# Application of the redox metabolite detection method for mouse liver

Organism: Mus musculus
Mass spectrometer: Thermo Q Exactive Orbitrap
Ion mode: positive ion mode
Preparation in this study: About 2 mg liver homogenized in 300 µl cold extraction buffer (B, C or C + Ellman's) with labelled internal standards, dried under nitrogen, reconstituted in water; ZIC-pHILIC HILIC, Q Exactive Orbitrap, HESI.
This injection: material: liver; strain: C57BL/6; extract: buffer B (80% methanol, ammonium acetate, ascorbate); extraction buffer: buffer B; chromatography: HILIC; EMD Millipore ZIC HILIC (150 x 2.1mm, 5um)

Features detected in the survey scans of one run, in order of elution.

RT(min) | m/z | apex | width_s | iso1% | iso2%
2.00 | 361.273 | 1.4e5 | 10 | - | -
2.00 | 650.437 | 1.0e5 | 7 | - | -
2.00 | 621.302 | 1.0e5 | 12 | - | -
2.00 | 526.313 | 9.0e4 | 10 | - | -
2.00 | 801.616 | 6.5e4 | 7 | - | -
2.02 | 601.334 | 1.4e5 | 15 | - | -
2.02 | 452.373 | 1.4e5 | 15 | - | -
2.02 | 437.345 | 8.2e4 | 12 | - | -
2.02 | 212.212 | 8.0e4 | 10 | - | -
2.02 | 388.393 | 7.6e4 | 12 | - | -
2.02 | 115.112 | 7.5e4 | 12 | - | -
2.02 | 144.066 | 5.4e4 | 10 | - | -
2.05 | 550.387 | 1.7e5 | 13 | - | -
2.05 | 273.253 | 1.6e5 | 13 | - | -
2.05 | 236.222 | 1.1e5 | 73 | - | -
2.05 | 472.339 | 1.0e5 | 15 | - | -
2.05 | 98.984 | 1.0e5 | 22 | - | -
2.05 | 78.174 | 7.7e4 | 16 | - | -
2.07 | 538.387 | 1.7e5 | 16 | - | -
2.07 | 478.292 | 1.5e5 | 12 | - | -
2.07 | 542.323 | 1.4e5 | 16 | - | -
2.07 | 392.287 | 1.4e5 | 19 | - | -
2.07 | 570.353 | 1.2e5 | 16 | - | -
2.07 | 313.143 | 1.1e5 | 15 | - | -
2.07 | 192.168 | 9.8e4 | 6 | - | -
2.07 | 403.305 | 8.9e4 | 12 | - | -
2.10 | 424.342 | 1.8e5 | 13 | - | -
2.10 | 254.075 | 9.9e4 | 12 | - | -
2.10 | 492.405 | 8.0e4 | 7 | - | -
2.10 | 336.311 | 6.8e4 | 12 | - | -
2.12 | 219.122 | 1.9e5 | 7 | - | -
2.12 | 236.149 | 1.9e5 | 6 | - | -
2.12 | 236.084 | 1.4e5 | 9 | - | -
2.12 | 517.330 | 1.3e5 | 10 | - | -
2.12 | 229.199 | 1.0e5 | 22 | - | -
2.15 | 238.195 | 1.9e5 | 10 | - | -
2.15 | 372.310 | 1.5e5 | 15 | - | -
2.15 | 613.351 | 1.4e5 | 13 | - | -
2.15 | 248.076 | 1.3e5 | 6 | - | -
2.15 | 325.143 | 9.7e4 | 15 | - | -
2.15 | 230.211 | 9.6e4 | 10 | - | -
2.15 | 115.053 | 9.4e4 | 6 | - | -
2.17 | 371.326 | 1.5e5 | 13 | - | -
2.17 | 214.180 | 1.1e5 | 36 | - | -
2.17 | 200.184 | 8.4e4 | 101 | - | -
2.20 | 468.308 | 1.1e5 | 10 | - | -
2.20 | 239.997 | 9.0e4 | 9 | - | -
2.20 | 141.139 | 7.5e4 | 10 | - | -
2.22 | 128.062 | 1.8e5 | 9 | - | -
2.22 | 115.054 | 1.7e5 | 10 | - | -
2.22 | 597.364 | 1.6e5 | 7 | - | -
2.22 | 165.047 | 1.5e5 | 15 | - | -
2.22 | 514.283 | 1.3e5 | 10 | - | -
2.22 | 151.031 | 1.3e5 | 13 | - | -
2.22 | 152.026 | 1.2e5 | 12 | - | -
2.22 | 240.195 | 9.5e4 | 12 | - | -
2.22 | 294.227 | 7.2e4 | 265 | - | -
2.22 | 298.346 | 7.1e4 | 21 | - | -
2.25 | 815.694 | 1.6e5 | 27 | - | -
2.27 | 165.010 | 1.5e5 | 16 | - | -
2.27 | 561.356 | 1.4e5 | 9 | - | -
2.27 | 432.280 | 1.4e5 | 9 | - | -
2.27 | 191.043 | 7.3e4 | 15 | - | -
2.27 | 190.050 | 6.3e4 | 15 | - | -
2.27 | 149.117 | 6.0e4 | 235 | - | -
2.29 | 462.267 | 1.8e5 | 12 | - | -
2.29 | 538.281 | 1.3e5 | 7 | - | -
2.29 | 73.065 | 1.2e5 | 27 | - | -
2.29 | 227.078 | 1.2e5 | 9 | - | -
2.29 | 301.284 | 1.1e5 | 7 | - | -
2.29 | 116.107 | 9.9e4 | 34 | - | -
2.29 | 476.306 | 9.6e4 | 7 | - | -
2.29 | 180.102 | 9.2e4 | 15 | - | -
2.29 | 312.362 | 8.2e4 | 24 | - | -
2.29 | 234.185 | 6.8e4 | 402 | - | -
2.32 | 388.254 | 1.8e5 | 9 | - | -
2.32 | 282.279 | 1.2e5 | 15 | - | -
2.32 | 267.116 | 9.7e4 | 7 | - | -
2.32 | 664.462 | 8.6e4 | 191 | - | -
2.32 | 465.377 | 8.0e4 | 19 | - | -
2.34 | 245.185 | 1.6e5 | 6 | - | -
2.34 | 208.070 | 7.3e4 | 10 | - | -
2.34 | 213.160 | 6.4e4 | 80 | - | -
2.34 | 358.980 | 6.1e4 | 12 | - | -
2.37 | 344.227 | 1.9e5 | 9 | - | -
2.37 | 212.164 | 1.2e5 | 10 | - | -
2.37 | 207.159 | 1.1e5 | 292 | - | -
2.37 | 136.105 | 1.1e5 | 39 | - | -
2.39 | 188.074 | 7.8e4 | 6 | - | -
2.39 | 130.050 | 7.6e4 | 9 | - | -
2.39 | 708.487 | 5.9e4 | 16 | - | -
2.42 | 316.248 | 1.3e5 | 9 | - | -
2.42 | 172.133 | 1.1e5 | 22 | - | -
2.42 | 610.539 | 5.9e4 | 21 | - | -
2.42 | 347.221 | 5.8e4 | 9 | - | -
2.42 | 200.165 | 5.8e4 | 7 | - | -
2.44 | 181.079 | 1.4e5 | 9 | - | -
2.44 | 460.269 | 9.4e4 | 253 | - | -
2.44 | 235.099 | 9.3e4 | 10 | - | -
2.44 | 400.152 | 7.5e4 | 6 | - | -
